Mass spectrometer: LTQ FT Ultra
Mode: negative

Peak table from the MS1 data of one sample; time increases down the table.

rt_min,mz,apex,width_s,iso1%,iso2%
10.06,607.240,3.4e3,33,-,-
10.06,568.174,3.3e3,14,-,-
10.06,596.170,2.7e3,14,-,-
10.08,444.160,5.2e3,112,-,-
10.08,639.230,5.0e3,207,-,-
10.08,531.173,4.3e3,19,-,-
10.08,619.168,2.9e3,21,-,-
10.11,515.214,5.4e3,172,-,-
10.11,683.220,4.5e3,32,-,-
10.11,641.246,4.1e3,32,-,-
10.11,709.236,3.8e3,25,-,-
10.11,601.214,3.2e3,16,-,-
10.11,691.225,3.2e3,16,-,-
10.11,435.141,2.9e3,16,-,-
10.14,313.130,3.4e3,9,-,-
10.17,461.110,4.3e3,65,-,-
10.17,633.219,4.2e3,16,-,-
10.17,464.157,3.8e3,21,-,-
10.20,436.162,4.7e3,159,-,-
10.20,721.236,2.9e3,18,-,-
10.23,501.198,6.1e3,133,-,-
10.23,475.125,5.7e3,121,-,-
10.23,651.230,5.6e3,159,-,-
10.23,554.196,4.9e3,65,-,-
10.23,542.197,4.3e3,42,-,-
10.23,681.241,3.9e3,37,-,-
10.23,478.136,3.7e3,47,-,-
10.23,508.147,3.3e3,19,-,-
10.23,459.097,3.1e3,37,-,-
10.26,394.123,5.1e3,191,-,-
10.29,621.183,5.5e3,242,-,-
10.29,669.241,4.5e3,14,-,-
10.29,447.203,3.0e3,12,-,-
10.32,411.203,3.1e3,21,-,-
10.35,547.146,4.9e3,77,-,-
10.35,661.215,4.4e3,16,-,-
10.35,408.130,4.1e3,11,-,-
10.35,682.422,4.0e3,9,-,-
10.35,463.089,3.8e3,35,-,-
10.38,431.135,5.3e3,66,-,-
10.38,466.173,3.2e3,19,-,-
10.38,667.189,3.1e3,21,-,-
10.38,545.188,3.0e3,18,-,-
10.41,577.157,5.9e3,140,-,-
10.41,442.180,5.3e3,205,-,-
10.41,190.554,5.0e3,14,-,-
10.41,430.144,4.1e3,19,-,-
10.41,647.199,3.9e3,21,-,-
10.41,568.212,3.8e3,161,-,-
10.41,456.196,3.2e3,23,-,-
10.41,550.201,3.2e3,23,-,-
10.41,447.096,3.0e3,9,-,-
10.41,554.160,2.9e3,11,-,-
10.44,422.118,5.6e3,93,-,-
10.44,705.241,3.5e3,12,-,-
10.44,403.104,3.3e3,23,-,-
10.47,585.220,6.1e3,179,-,-
10.47,492.160,4.1e3,65,-,-
10.47,571.240,3.8e3,60,-,-
10.47,343.140,3.7e3,45,-,-
10.47,138.585,3.1e3,12,-,-
10.49,665.233,5.7e3,7,-,-
10.49,555.136,5.1e3,58,-,-
10.49,533.130,4.1e3,26,-,-
10.49,693.241,3.7e3,38,-,-
10.49,454.108,3.4e3,37,-,-
10.49,615.194,3.0e3,23,-,-
10.49,438.177,2.8e3,11,-,-
10.52,613.214,5.5e3,216,-,-
10.52,478.144,4.5e3,51,-,-
10.52,619.167,3.9e3,18,-,-
10.52,295.119,3.6e3,37,-,-
10.52,466.136,2.9e3,16,-,-
10.52,509.094,2.9e3,23,-,-
10.52,570.192,2.8e3,18,-,-
10.55,436.134,6.3e3,173,-,-
10.55,553.120,3.8e3,47,-,-
10.55,643.226,3.2e3,14,-,-
10.58,619.204,6.6e3,167,-,-
10.58,637.178,5.8e3,155,-,-
10.58,653.246,3.8e3,23,-,-
10.58,327.145,3.7e3,14,-,-
10.58,450.177,3.3e3,25,-,-
10.58,421.078,3.2e3,12,-,-
10.58,629.209,3.2e3,14,-,-
10.58,667.262,3.2e3,23,-,-
10.61,667.225,5.3e3,40,-,-
10.61,497.094,4.5e3,16,-,-
10.61,538.165,4.1e3,37,-,-
10.61,431.172,3.8e3,14,-,-
10.61,633.183,3.6e3,30,-,-
10.61,307.119,3.4e3,16,-,-
10.61,669.204,3.3e3,31,-,-
10.64,526.202,5.4e3,177,-,-
10.64,557.225,5.4e3,177,-,-
10.64,543.136,5.1e3,17,-,-
10.64,452.201,3.8e3,11,-,-
10.64,368.144,3.7e3,35,-,-
10.64,424.162,3.4e3,14,-,-
10.64,524.222,3.1e3,32,-,-
10.64,681.277,3.1e3,23,-,-
10.64,213.250,2.5e3,17,-,-
10.67,464.165,6.0e3,221,-,-
10.67,480.123,3.3e3,47,-,-
10.67,375.109,3.2e3,17,-,-
10.67,369.083,3.1e3,14,-,-
10.67,517.135,3.1e3,16,-,-
10.67,573.199,3.0e3,16,-,-
10.70,540.181,4.7e3,132,-,-
10.70,494.168,4.3e3,53,-,-
10.70,434.154,4.2e3,83,-,-
10.70,459.167,3.8e3,35,-,-
10.70,641.246,3.8e3,16,-,-
10.73,500.186,4.7e3,100,-,-
10.73,672.513,4.2e3,361,-,-
10.73,556.176,3.6e3,24,-,-
10.73,568.176,3.3e3,38,-,-
10.76,224.210,6.5e3,347,-,-
10.76,503.156,6.4e3,199,-,-
10.76,448.417,6.3e3,341,-,-
10.76,213.247,3.3e3,12,-,-
10.76,213.241,3.0e3,9,-,-
10.76,597.146,3.0e3,19,-,-
10.76,213.251,2.7e3,9,-,-
10.79,531.151,4.4e3,37,-,-
10.79,464.157,3.9e3,33,-,-
10.81,526.165,4.4e3,62,-,-
10.81,550.165,3.5e3,19,-,-
10.81,448.162,3.1e3,10,-,-
10.87,663.230,4.9e3,174,-,-
10.87,445.172,4.3e3,58,-,-
10.87,393.083,4.1e3,19,-,-
10.87,420.139,4.0e3,81,-,-
10.87,438.141,3.6e3,9,-,-
10.87,327.145,3.4e3,14,-,-
10.87,448.134,3.0e3,32,-,-
10.90,335.114,6.3e3,119,-,-
10.90,655.225,4.4e3,94,-,-
10.90,313.130,3.5e3,14,-,-
10.90,307.119,3.5e3,11,-,-
10.90,466.172,3.4e3,12,-,-
10.90,584.207,3.3e3,26,-,-
10.93,422.146,4.4e3,30,-,-
10.93,496.227,3.1e3,25,-,-
10.96,339.145,6.6e3,206,-,-
10.96,335.150,3.7e3,40,-,-
10.96,563.251,3.3e3,12,-,-
10.96,321.098,3.2e3,14,-,-
10.99,380.144,4.4e3,68,-,-
10.99,478.172,3.1e3,18,-,-
10.99,438.177,3.0e3,14,-,-
11.02,417.120,5.4e3,187,-,-
11.02,667.225,4.6e3,85,-,-
11.02,641.209,4.1e3,53,-,-
11.02,329.125,3.7e3,12,-,-
11.02,403.104,3.6e3,23,-,-
11.02,341.161,3.0e3,12,-,-
11.02,472.191,2.4e3,28,-,-
11.05,635.235,6.0e3,203,-,-
11.05,448.170,4.7e3,21,-,-
11.05,627.230,4.7e3,83,-,-
11.05,559.182,4.6e3,138,-,-
11.05,445.116,4.4e3,98,-,-
11.05,440.201,4.2e3,167,-,-
11.08,747.252,3.1e3,12,-,-
11.08,681.204,3.1e3,11,-,-
11.08,381.192,2.6e3,12,-,-
11.11,524.186,6.1e3,152,-,-
11.11,426.186,5.1e3,203,-,-
11.11,677.246,4.8e3,184,-,-
11.11,653.210,4.7e3,189,-,-
11.11,536.186,4.5e3,136,-,-
11.11,538.165,4.1e3,69,-,-
11.11,580.212,3.8e3,25,-,-
11.11,468.124,3.8e3,44,-,-
11.11,434.146,3.4e3,16,-,-
11.14,599.235,4.3e3,114,-,-
11.14,641.246,3.7e3,14,-,-
11.14,524.150,3.7e3,54,-,-
11.14,610.223,3.3e3,23,-,-
11.14,445.187,3.1e3,25,-,-
11.14,608.206,3.0e3,25,-,-
11.17,512.186,5.9e3,187,-,-
11.17,468.196,5.9e3,211,-,-
11.17,213.247,2.4e3,19,-,-
11.20,441.213,5.7e3,203,-,-
11.20,473.146,5.3e3,88,-,-
11.20,452.201,5.3e3,151,-,-
11.20,575.178,5.2e3,150,-,-
11.20,552.181,4.4e3,75,-,-
11.20,557.152,3.5e3,33,-,-
11.20,695.220,3.2e3,33,-,-
11.20,512.222,3.2e3,14,-,-
11.20,517.135,3.0e3,18,-,-
11.20,763.283,3.0e3,23,-,-
11.22,693.241,4.3e3,42,-,-
11.22,681.241,4.1e3,126,-,-
11.22,478.144,3.6e3,62,-,-
11.22,661.214,3.6e3,71,-,-
11.22,406.159,3.3e3,33,-,-
11.22,213.253,2.8e3,42,-,-
11.22,693.278,2.7e3,11,-,-
11.28,433.115,6.5e3,28,-,-
11.28,635.199,5.7e3,111,-,-
11.28,486.170,3.7e3,18,-,-
11.28,594.227,3.4e3,28,-,-
11.28,459.188,2.5e3,12,-,-
11.31,547.146,3.7e3,25,-,-
11.31,511.110,3.6e3,14,-,-
11.31,493.245,3.6e3,9,-,-
11.31,375.109,3.4e3,51,-,-
11.31,457.099,3.4e3,21,-,-
11.31,392.144,3.3e3,26,-,-
11.34,625.251,6.2e3,28,-,-
11.37,498.207,4.6e3,140,-,-
11.37,160.842,4.4e3,21,-,-
11.37,564.217,3.9e3,18,-,-
11.37,327.145,3.5e3,16,-,-
11.37,333.135,2.9e3,12,-,-
11.37,691.225,2.6e3,9,-,-
11.40,566.197,4.5e3,131,-,-
11.40,667.262,4.0e3,76,-,-
11.40,366.128,3.5e3,49,-,-
11.40,596.207,3.5e3,30,-,-
11.40,677.210,3.3e3,9,-,-
11.40,444.159,2.4e3,19,-,-
11.40,473.203,2.3e3,16,-,-
11.43,583.240,6.5e3,203,-,-
11.43,448.170,4.3e3,150,-,-
11.43,679.261,4.0e3,28,-,-
11.43,523.110,3.1e3,18,-,-
11.43,213.243,2.2e3,14,-,-
11.46,461.110,3.1e3,53,-,-
11.46,162.839,2.9e3,21,-,-
11.46,349.166,2.9e3,16,-,-
11.46,575.251,2.7e3,14,-,-
11.49,603.209,5.9e3,49,-,-
11.49,665.226,5.3e3,28,-,-
11.49,394.123,4.5e3,14,-,-
11.49,476.165,3.5e3,23,-,-
11.49,508.227,3.0e3,26,-,-
11.49,675.267,2.9e3,18,-,-
11.49,438.177,2.7e3,28,-,-
11.49,719.256,2.7e3,16,-,-
11.52,597.256,4.5e3,151,-,-
11.52,438.113,4.0e3,25,-,-
11.52,531.151,3.7e3,28,-,-
11.52,566.233,3.2e3,35,-,-
11.52,735.288,2.9e3,12,-,-
11.52,347.114,2.7e3,21,-,-
11.52,655.225,2.7e3,12,-,-
11.55,484.191,6.4e3,168,-,-
11.55,647.235,5.1e3,126,-,-
11.55,651.194,4.6e3,39,-,-
11.55,451.089,4.3e3,34,-,-
11.55,190.784,3.6e3,12,-,-
11.55,633.183,3.3e3,49,-,-
11.55,450.178,3.3e3,11,-,-
11.55,641.246,3.2e3,42,-,-
11.55,635.271,3.1e3,9,-,-
11.55,429.104,3.1e3,9,-,-
11.55,553.266,2.7e3,16,-,-
11.55,761.268,2.5e3,9,-,-
11.55,213.250,2.3e3,37,-,-
11.58,510.207,6.2e3,91,-,-
11.58,295.119,4.4e3,56,-,-
11.58,487.198,2.7e3,12,-,-
11.61,457.208,4.5e3,79,-,-
11.61,425.219,4.3e3,42,-,-
11.61,368.144,3.9e3,85,-,-
11.61,534.207,3.3e3,51,-,-
11.61,500.186,3.3e3,12,-,-
11.64,520.191,5.1e3,62,-,-
11.67,459.130,5.0e3,73,-,-
11.67,611.162,2.4e3,16,-,-
11.67,357.119,2.4e3,12,-,-
11.69,637.215,6.5e3,208,-,-
11.69,499.219,5.7e3,174,-,-
11.69,552.217,5.2e3,130,-,-
11.69,633.220,5.0e3,176,-,-
11.69,512.149,3.5e3,18,-,-
11.69,679.261,3.5e3,20,-,-
11.69,462.149,3.4e3,16,-,-
11.69,709.235,3.4e3,19,-,-
11.69,471.115,3.0e3,14,-,-
11.69,631.240,2.8e3,7,-,-
11.72,589.193,4.7e3,202,-,-
11.72,631.204,4.3e3,80,-,-
11.72,335.114,3.6e3,99,-,-
11.72,321.135,3.6e3,11,-,-
11.72,459.151,3.0e3,9,-,-
11.75,433.115,6.2e3,46,-,-
11.75,478.217,3.4e3,18,-,-
11.75,647.199,3.4e3,20,-,-
11.78,478.181,6.5e3,191,-,-
11.78,382.159,4.3e3,146,-,-
11.78,512.222,4.2e3,66,-,-
11.81,361.130,5.1e3,207,-,-
11.81,593.152,3.6e3,9,-,-
11.81,333.135,3.2e3,11,-,-
11.84,663.267,4.5e3,137,-,-
11.84,394.123,3.9e3,21,-,-
11.87,550.202,4.3e3,62,-,-
11.87,639.267,3.8e3,107,-,-
11.87,475.127,3.6e3,9,-,-
11.87,611.271,3.3e3,28,-,-
11.87,508.155,3.3e3,37,-,-
11.87,687.231,2.4e3,16,-,-
11.90,389.125,6.3e3,211,-,-
11.90,607.276,3.6e3,23,-,-
11.90,309.135,3.6e3,108,-,-
11.90,462.186,3.4e3,134,-,-
11.90,637.178,3.3e3,14,-,-
11.90,445.116,3.2e3,62,-,-
11.93,617.225,4.3e3,157,-,-
11.93,661.251,3.7e3,150,-,-
11.93,617.188,3.4e3,32,-,-
11.93,526.165,3.1e3,11,-,-
11.93,693.277,3.0e3,16,-,-
11.93,307.119,2.8e3,25,-,-
11.96,513.235,4.9e3,150,-,-
11.96,651.267,4.4e3,107,-,-
11.96,489.141,4.2e3,26,-,-
11.96,410.118,3.6e3,25,-,-
11.96,691.262,3.2e3,37,-,-
11.96,681.277,3.1e3,19,-,-
11.96,733.272,3.0e3,34,-,-
11.96,526.238,2.9e3,9,-,-
11.96,595.277,2.9e3,21,-,-
11.96,384.138,2.7e3,14,-,-
11.99,649.215,6.2e3,128,-,-
11.99,443.172,3.5e3,63,-,-
12.02,450.186,6.2e3,201,-,-
12.02,735.288,3.6e3,14,-,-
12.02,501.213,3.0e3,18,-,-
12.02,610.223,3.0e3,25,-,-
12.05,522.207,5.7e3,176,-,-
12.05,561.162,4.9e3,153,-,-
12.05,552.181,4.6e3,75,-,-
12.05,569.261,4.5e3,93,-,-
12.05,569.152,3.5e3,27,-,-
12.05,707.257,3.2e3,44,-,-
12.05,213.256,2.3e3,10,-,-
12.08,555.245,5.4e3,175,-,-
12.08,482.212,4.8e3,188,-,-
12.08,381.192,4.8e3,35,-,-
12.08,563.141,2.8e3,19,-,-
12.08,520.227,2.7e3,27,-,-
12.11,637.251,5.6e3,155,-,-
12.11,635.272,3.8e3,151,-,-
12.11,466.217,3.7e3,32,-,-
12.11,469.099,3.6e3,12,-,-
12.11,476.201,3.3e3,21,-,-
12.11,471.224,2.5e3,11,-,-
12.14,679.261,3.6e3,71,-,-
12.14,719.256,2.7e3,12,-,-
12.14,717.277,2.7e3,16,-,-
12.16,160.842,4.2e3,35,-,-
12.16,512.150,2.2e3,11,-,-
12.16,470.212,2.2e3,23,-,-
12.20,613.251,3.4e3,20,-,-
12.23,387.145,3.0e3,11,-,-
12.23,525.126,3.0e3,21,-,-
12.23,323.150,2.9e3,30,-,-
12.23,478.144,2.5e3,16,-,-
12.26,531.151,3.2e3,18,-,-
12.26,351.182,2.4e3,30,-,-
12.29,435.094,3.3e3,54,-,-
12.29,579.282,2.5e3,16,-,-
12.32,459.167,6.6e3,173,-,-
12.32,609.256,6.0e3,249,-,-
12.32,460.166,5.4e3,7,-,-
12.32,431.136,4.5e3,39,-,-
12.32,419.099,3.8e3,20,-,-
12.35,389.161,6.5e3,199,-,-
12.35,536.222,4.2e3,162,-,-
12.35,410.118,3.3e3,16,-,-
12.35,733.272,2.6e3,56,-,-
12.35,703.261,2.0e3,13,-,-
12.38,492.196,5.1e3,145,-,-
12.38,649.251,4.8e3,221,-,-
12.38,489.141,4.7e3,79,-,-
12.38,645.219,4.2e3,81,-,-
12.38,473.146,3.8e3,75,-,-
12.38,510.243,3.0e3,38,-,-
12.38,540.181,2.7e3,20,-,-
12.38,747.288,2.6e3,29,-,-
12.40,545.204,6.0e3,219,-,-
12.40,506.175,4.5e3,188,-,-
12.40,434.154,3.7e3,67,-,-
12.43,496.228,3.8e3,106,-,-
12.43,466.144,3.3e3,55,-,-
12.43,582.228,3.2e3,56,-,-
12.47,665.209,5.7e3,18,-,-
12.47,515.193,4.5e3,209,-,-
12.47,583.168,3.3e3,16,-,-
12.47,534.170,2.6e3,32,-,-
12.50,465.105,3.3e3,42,-,-
12.50,321.135,3.3e3,128,-,-
12.50,682.421,3.3e3,9,-,-
